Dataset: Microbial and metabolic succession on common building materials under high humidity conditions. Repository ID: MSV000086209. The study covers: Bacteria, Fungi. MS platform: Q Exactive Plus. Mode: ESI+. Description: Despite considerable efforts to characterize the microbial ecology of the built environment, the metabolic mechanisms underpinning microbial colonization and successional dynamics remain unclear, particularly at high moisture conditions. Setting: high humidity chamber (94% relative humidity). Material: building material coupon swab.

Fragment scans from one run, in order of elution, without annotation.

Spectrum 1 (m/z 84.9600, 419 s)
m/z (Th)	rel_int
56.9654	100.0
67.0170	23.6
84.9597	16.1
67.0547	15.6

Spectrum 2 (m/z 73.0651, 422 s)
m/z (Th)	rel_int
73.0653	100.0
55.0548	18.6
56.0501	10.7
59.7435	6.4
61.9564	6.0
67.4314	5.8
61.4656	5.1

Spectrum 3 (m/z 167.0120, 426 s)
m/z (Th)	rel_int
84.9601	100.0
149.0230	26.0
73.0653	11.7
111.0207	9.3
125.9862	5.6
102.9704	5.5
107.0856	4.9
89.0601	4.1
121.1010	3.7
149.0431	3.5
151.0963	3.3
149.1325	3.3
109.0648	3.0
59.0497	2.9

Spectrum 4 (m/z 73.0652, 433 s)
m/z (Th)	rel_int
73.0651	100.0
55.0549	22.5
56.0502	21.1
63.2914	8.2
53.8723	8.1
58.9279	7.9
51.2894	7.6

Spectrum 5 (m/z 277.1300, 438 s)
m/z (Th)	rel_int
157.0491	100.0
129.0179	20.5
115.0388	16.6
133.0489	9.8
114.0911	7.4
158.0529	5.3
105.0182	4.9

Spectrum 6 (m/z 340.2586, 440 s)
m/z (Th)	rel_int
322.2472	100.0
340.2542	55.3
209.1646	53.9
210.1601	33.5
280.2390	13.5
227.1748	12.6
286.7845	8.8
114.0910	8.5
285.1781	7.8
148.8150	7.1

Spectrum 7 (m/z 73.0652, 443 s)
m/z (Th)	rel_int
73.0653	100.0
54.0549	12.6
57.7685	11.6
63.9813	11.5
53.8936	11.4

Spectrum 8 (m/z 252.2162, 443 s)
m/z (Th)	rel_int
149.0226	100.0
59.0497	40.0
101.0599	28.5
120.0569	27.6
150.0262	14.3
113.9643	9.8
212.0392	6.9
90.0229	6.5
63.9023	5.3

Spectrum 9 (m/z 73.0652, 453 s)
m/z (Th)	rel_int
73.0652	100.0
60.2639	16.5

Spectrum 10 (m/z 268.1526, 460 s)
m/z (Th)	rel_int
249.1117	100.0
250.1156	35.1
98.9845	28.6
149.0235	25.4
159.0806	21.1
195.1016	20.1
187.0753	11.8
161.0956	7.4
189.0918	7.2
109.0647	6.0
59.0497	5.8
93.0711	5.5
153.8492	5.0
53.9939	4.7

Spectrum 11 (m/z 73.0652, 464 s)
m/z (Th)	rel_int
73.0652	100.0
56.0500	13.2
55.0547	12.4
63.9772	9.6
55.8659	8.5
70.9360	7.6

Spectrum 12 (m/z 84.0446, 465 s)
m/z (Th)	rel_int
84.0447	100.0
56.0500	11.1
67.0170	1.9
61.9579	1.4

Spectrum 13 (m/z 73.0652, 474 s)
m/z (Th)	rel_int
73.0654	100.0
56.0502	25.4
59.1787	8.6

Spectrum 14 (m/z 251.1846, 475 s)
m/z (Th)	rel_int
149.0228	100.0
59.0498	36.8
101.0598	13.4
98.9843	12.9
120.0570	6.1
163.0752	4.6
90.0237	3.5
150.0254	3.4
147.1176	3.3
177.0546	3.2
53.9394	2.3

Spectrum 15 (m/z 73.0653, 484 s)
m/z (Th)	rel_int
73.0653	100.0
56.0501	18.8
56.6863	14.3
54.9536	14.1
50.8096	13.9

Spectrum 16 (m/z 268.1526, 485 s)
m/z (Th)	rel_int
223.0229	100.0
98.9841	28.6
149.0228	11.6
177.0544	11.0
95.0858	4.2
109.1011	4.2
177.0915	4.2
245.0697	3.9
89.0597	3.8
136.0615	3.6
224.0262	3.6
121.1013	3.4
178.1305	3.1
224.2291	3.1

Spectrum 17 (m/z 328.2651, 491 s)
m/z (Th)	rel_int
98.9843	100.0
75.0265	29.7
268.2631	14.6
211.0751	9.4
93.0371	3.9
117.0732	3.8
113.9371	2.9
107.0856	2.6
95.0861	2.5
103.8807	2.1

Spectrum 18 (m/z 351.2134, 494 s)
m/z (Th)	rel_int
351.2123	100.0
74.0970	9.6
208.0949	5.7
102.0394	5.2
187.0962	5.2
290.1977	5.1
179.7836	4.8
85.8781	4.4

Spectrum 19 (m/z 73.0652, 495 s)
m/z (Th)	rel_int
73.0653	100.0
50.5057	16.3

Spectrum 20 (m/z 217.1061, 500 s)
m/z (Th)	rel_int
217.1050	100.0
173.0805	81.2
155.0698	79.7
69.0704	61.6
111.0442	38.8
111.1167	36.3
83.0496	19.3
101.0599	13.7
89.0600	13.4
55.0549	5.9
131.0016	5.5
95.0857	5.0
129.1277	4.5
129.0547	4.1

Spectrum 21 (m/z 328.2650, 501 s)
m/z (Th)	rel_int
98.9843	100.0
75.0265	63.0
93.0368	20.2
117.0731	11.5
304.2285	4.9
286.2178	2.7
119.0854	2.6
67.0549	2.6
131.0857	2.2

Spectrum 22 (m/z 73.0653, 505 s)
m/z (Th)	rel_int
73.0652	100.0
56.0501	15.3
67.3391	6.8
51.7885	6.7

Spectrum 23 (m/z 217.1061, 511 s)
m/z (Th)	rel_int
217.1050	100.0
173.0804	89.0
155.0699	87.4
69.0705	56.2
111.0440	44.0
111.1169	33.7
83.0496	15.8
89.0602	13.1
101.0600	11.6
129.0546	7.6
199.0959	5.1
131.0013	5.0
135.1163	4.9
97.0651	3.5

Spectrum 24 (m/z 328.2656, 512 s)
m/z (Th)	rel_int
75.0266	100.0
98.9844	64.7
93.0369	32.7
117.0730	20.1
304.2296	17.1
286.2203	8.6
242.2312	3.0

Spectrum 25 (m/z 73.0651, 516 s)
m/z (Th)	rel_int
73.0653	100.0
56.0502	12.4
68.2385	8.5
50.9901	7.6
60.3833	7.3
63.9935	7.3
51.2205	6.8
52.2708	6.8
56.9181	6.6

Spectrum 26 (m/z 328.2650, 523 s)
m/z (Th)	rel_int
75.0266	100.0
98.9844	53.5
93.0369	29.1
165.0541	21.4
304.2286	19.4
219.0647	16.8
117.0731	16.7
286.2176	11.9
181.0490	7.6
167.0699	6.5
259.0057	4.7
69.0340	2.8
217.0491	2.6
305.2333	2.3

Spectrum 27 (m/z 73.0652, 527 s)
m/z (Th)	rel_int
73.0653	100.0
56.0501	22.3
66.6486	11.8
65.8057	11.2

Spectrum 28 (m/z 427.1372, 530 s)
m/z (Th)	rel_int
195.0645	100.0
215.0696	21.2
233.0797	12.7
167.0335	10.1
196.0684	7.1
167.0692	6.1
177.0550	3.0

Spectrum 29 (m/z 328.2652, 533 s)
m/z (Th)	rel_int
75.0265	100.0
98.9843	32.5
93.0368	29.8
117.0729	23.5
304.2296	18.2
286.2191	12.4

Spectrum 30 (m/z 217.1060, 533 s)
m/z (Th)	rel_int
217.1048	100.0
173.0804	83.1
155.0698	76.0
69.0704	51.0
111.0441	42.6
111.1169	31.1
83.0496	15.4
89.0599	12.6
101.0601	10.7
125.0959	8.7
97.1014	8.4
199.0970	5.2
55.0548	4.4
131.0015	4.3

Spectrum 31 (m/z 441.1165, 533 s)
m/z (Th)	rel_int
151.0385	100.0
273.0745	19.6
291.0850	14.2
333.1313	12.8
231.0645	11.2
152.0416	6.7
259.1311	4.3
351.1410	4.3
189.0537	3.8
274.0794	2.4

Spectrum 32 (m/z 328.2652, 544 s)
m/z (Th)	rel_int
75.0266	100.0
98.9844	35.4
93.0369	34.3
117.0730	21.3
304.2288	18.6
286.2193	10.5
76.0261	3.6
305.2307	2.4

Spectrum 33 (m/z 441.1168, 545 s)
m/z (Th)	rel_int
151.0385	100.0
333.1320	26.7
273.0747	18.5
231.0644	14.9
291.0842	14.5
351.1425	9.2
259.1324	7.4
152.0423	6.4
274.0772	2.4
243.1375	2.1
287.1273	2.0

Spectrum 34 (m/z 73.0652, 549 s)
m/z (Th)	rel_int
73.0653	100.0
63.9544	14.2
56.0499	12.1
70.5573	10.1

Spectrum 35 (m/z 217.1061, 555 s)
m/z (Th)	rel_int
217.1049	100.0
155.0699	79.7
173.0807	66.0
111.0443	40.8
69.0704	38.7
111.1170	20.4
83.0496	12.0
101.0598	5.3
129.0546	3.9
199.0962	3.9
89.0602	2.8
174.0835	2.7
55.0549	2.7
95.0856	2.6

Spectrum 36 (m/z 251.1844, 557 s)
m/z (Th)	rel_int
149.0229	100.0
59.0498	40.7
101.0599	15.1
98.9844	6.1
87.0441	3.7
81.0702	3.7
196.0952	3.6
94.1307	3.3

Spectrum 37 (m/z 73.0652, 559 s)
m/z (Th)	rel_int
73.0652	100.0
56.0500	16.4
57.0708	10.1
56.6160	9.3
52.9991	7.9
50.6353	7.7

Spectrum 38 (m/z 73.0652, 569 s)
m/z (Th)	rel_int
73.0653	100.0
50.0409	18.5

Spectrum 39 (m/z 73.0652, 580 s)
m/z (Th)	rel_int
73.0654	100.0
56.0501	17.1
62.9546	11.2
65.4747	9.9
51.2763	9.8

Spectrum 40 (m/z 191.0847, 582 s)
m/z (Th)	rel_int
191.0851	100.0
150.0264	15.6
149.0229	12.8
59.0499	5.2
119.0492	2.4
189.0691	0.6
57.0705	0.6

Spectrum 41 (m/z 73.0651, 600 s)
m/z (Th)	rel_int
73.0653	100.0
53.4148	15.1
54.2272	11.3
50.5443	10.9

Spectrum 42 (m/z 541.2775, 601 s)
m/z (Th)	rel_int
267.1373	100.0
309.1476	49.8
249.1271	35.5
95.0859	26.2
295.1325	24.7
239.1432	20.6
291.1373	18.8
355.1527	17.9
251.1062	11.2
313.1417	7.2
268.1422	6.6
256.2635	6.3
221.1326	5.9
322.6504	5.7

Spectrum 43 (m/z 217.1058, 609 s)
m/z (Th)	rel_int
217.1049	100.0
155.0696	82.0
173.0807	50.2
69.0704	33.9
111.0441	30.9
111.1170	23.5
83.0493	11.6
101.0598	6.5
95.0852	5.1
174.0854	4.3
153.1261	4.2
199.0960	4.1
89.0600	3.8
129.1271	3.7

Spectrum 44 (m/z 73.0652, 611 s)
m/z (Th)	rel_int
73.0653	100.0
63.6488	14.0
55.0885	12.9

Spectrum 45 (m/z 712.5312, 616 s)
m/z (Th)	rel_int
75.0265	100.0
117.0727	31.2
93.0368	23.5
304.2301	16.4
286.2194	12.2
328.2658	7.3
431.3015	3.2
72.9168	2.8
174.1717	2.8
65.8922	2.5
77.0793	2.3

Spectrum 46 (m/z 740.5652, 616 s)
m/z (Th)	rel_int
385.2723	100.0
367.2615	55.9
386.2758	31.2
349.2507	24.2
276.2678	19.3
368.2651	13.4
383.2567	11.5
328.2657	8.8
266.2472	8.7
407.2551	7.3
350.2545	7.1
346.2740	7.0
365.2460	6.6
387.2800	4.7

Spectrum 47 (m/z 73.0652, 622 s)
m/z (Th)	rel_int
73.0652	100.0
58.9799	19.3
71.0375	19.1
51.2832	16.5
53.4187	15.9

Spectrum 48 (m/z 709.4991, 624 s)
m/z (Th)	rel_int
407.2546	100.0
75.0265	13.3
408.2577	10.2
304.2290	8.5
286.2178	5.7
117.0727	5.1
406.2398	4.1
93.0368	2.5
328.2653	2.5
405.2392	2.1

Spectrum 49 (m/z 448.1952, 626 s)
m/z (Th)	rel_int
407.2547	100.0
269.0797	20.1
408.2592	13.7
315.0854	11.7
325.1426	7.4
135.0443	5.5
181.0494	5.0
297.0758	4.7
165.0545	4.0

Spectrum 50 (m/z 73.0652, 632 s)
m/z (Th)	rel_int
73.0653	100.0
65.1213	19.1
63.9917	16.5
61.3747	15.5
62.4069	15.5
56.0504	14.5
51.9327	13.8

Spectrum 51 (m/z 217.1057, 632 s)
m/z (Th)	rel_int
217.1045	100.0
155.0698	50.0
173.0803	47.7
69.0705	27.0
111.0439	26.4
111.1169	14.0
83.0496	7.0
101.0597	4.5
199.0944	4.1

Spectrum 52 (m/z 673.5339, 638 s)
m/z (Th)	rel_int
75.0266	100.0
117.0731	38.8
93.0369	34.1
304.2277	24.1
328.2664	11.6
286.2200	10.7
401.3938	3.0

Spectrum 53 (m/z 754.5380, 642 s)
m/z (Th)	rel_int
409.2703	100.0
368.2575	70.8
410.2736	14.5
369.2590	10.9

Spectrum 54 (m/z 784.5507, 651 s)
m/z (Th)	rel_int
75.0266	100.0
117.0729	40.8
93.0369	28.9
304.2292	24.7
286.2187	14.8
328.2652	12.8
305.2326	2.4

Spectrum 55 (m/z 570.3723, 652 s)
m/z (Th)	rel_int
139.0385	100.0
259.2414	92.2
397.2735	28.6
207.1021	15.1
457.2969	8.2
469.9154	7.5
260.2445	7.4
197.1172	6.2
164.1302	6.2
211.1193	6.0
72.9179	5.6

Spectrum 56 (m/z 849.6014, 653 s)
m/z (Th)	rel_int
393.3141	100.0
259.2413	35.8
268.1813	34.9
139.0388	28.4
394.3180	12.7
457.2956	10.5
397.2731	9.3
269.1879	5.1
267.1732	2.9
69.0703	2.8
173.0958	2.8
207.1011	2.7
163.1483	2.2
95.0860	2.0

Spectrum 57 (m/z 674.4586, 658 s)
m/z (Th)	rel_int
267.1218	100.0
323.1830	82.7
75.0266	50.7
415.1724	32.0
117.0730	23.6
93.0367	11.0
304.2292	9.3
455.7426	7.1
219.1735	6.8
315.9800	6.6
286.2170	5.7
326.9001	5.2
268.1232	5.1
106.9833	4.8

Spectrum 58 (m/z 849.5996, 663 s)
m/z (Th)	rel_int
393.3141	100.0
259.2412	33.7
268.1812	32.4
139.0386	24.2
394.3177	12.2
457.2938	9.4
397.2724	7.9
269.1883	6.6
207.1006	5.9
69.0704	5.0
267.1733	4.5
260.2443	3.2
149.1321	2.7
203.1794	2.4

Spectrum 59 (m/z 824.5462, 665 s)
m/z (Th)	rel_int
368.2575	100.0
479.2743	16.6
369.2609	10.6
139.0381	3.6
259.2415	2.7
388.6775	2.3
249.2280	2.2
113.9356	2.1

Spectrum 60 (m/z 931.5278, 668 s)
m/z (Th)	rel_int
477.2605	100.0
417.2395	76.1
478.2639	13.8
418.2429	9.3
139.0386	6.0
149.0206	5.2
271.1317	2.7
259.1324	2.5
205.0854	2.3
259.2414	2.3
272.1351	2.0
